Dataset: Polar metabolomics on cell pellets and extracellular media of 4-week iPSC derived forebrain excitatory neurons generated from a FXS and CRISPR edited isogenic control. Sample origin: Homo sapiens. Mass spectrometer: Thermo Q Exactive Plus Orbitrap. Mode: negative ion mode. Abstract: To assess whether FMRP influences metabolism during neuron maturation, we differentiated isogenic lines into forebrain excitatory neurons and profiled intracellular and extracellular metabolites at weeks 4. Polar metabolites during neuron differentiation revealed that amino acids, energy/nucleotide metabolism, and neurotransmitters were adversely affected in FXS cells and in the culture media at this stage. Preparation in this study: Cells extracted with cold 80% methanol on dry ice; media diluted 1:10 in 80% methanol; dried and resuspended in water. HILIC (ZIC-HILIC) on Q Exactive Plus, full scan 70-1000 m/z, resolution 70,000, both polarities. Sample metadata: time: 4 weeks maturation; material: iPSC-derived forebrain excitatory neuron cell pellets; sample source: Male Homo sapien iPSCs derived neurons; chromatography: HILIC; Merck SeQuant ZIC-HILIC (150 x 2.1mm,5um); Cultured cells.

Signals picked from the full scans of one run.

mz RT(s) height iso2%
187.073 972 6.9e4 -
218.104 972 6.8e4 -
186.067 972 6.7e4 -
122.043 972 6.5e4 -
197.083 972 6.5e4 -
168.077 972 6.4e4 -
172.070 972 6.2e4 -
207.052 972 6.0e4 -
125.071 972 5.9e4 -
127.014 972 5.9e4 -
231.100 972 5.7e4 -
164.057 972 5.7e4 -
135.038 972 5.6e4 -
176.065 972 5.6e4 -
119.043 972 5.5e4 -
189.041 974 1.4e5 -
241.084 974 1.2e5 -
144.019 974 1.2e5 -
226.073 974 1.2e5 -
180.077 974 1.2e5 -
192.077 974 1.0e5 -
122.071 974 8.2e4 -
258.100 974 7.9e4 -
129.029 974 7.7e4 -
231.089 974 6.9e4 -
256.084 974 6.8e4 -
174.030 974 6.6e4 -
234.099 974 6.3e4 -
251.105 974 6.3e4 -
209.068 974 6.3e4 -
223.074 974 6.2e4 -
273.111 974 6.2e4 -
108.032 974 6.1e4 -
235.084 974 5.6e4 -
239.069 974 5.4e4 -
244.906 975 1.2e5 -
310.878 975 6.8e4 -
134.894 975 6.4e4 -
143.915 975 5.6e4 -
286.923 977 8.7e4 -
262.908 977 7.3e4 -
139.975 977 5.6e4 -
272.884 978 3.3e5 -
196.903 978 1.5e5 -
350.871 978 7.5e4 -
273.883 978 7.2e4 -
352.895 978 6.3e4 -
370.873 980 6.2e4 -
304.901 981 6.9e4 -
356.885 981 6.2e4 -
416.842 981 5.9e4 -
436.845 981 5.5e4 -
94.040 982 5.8e4 -
336.889 982 5.5e4 -
409.868 984 6.8e4 -
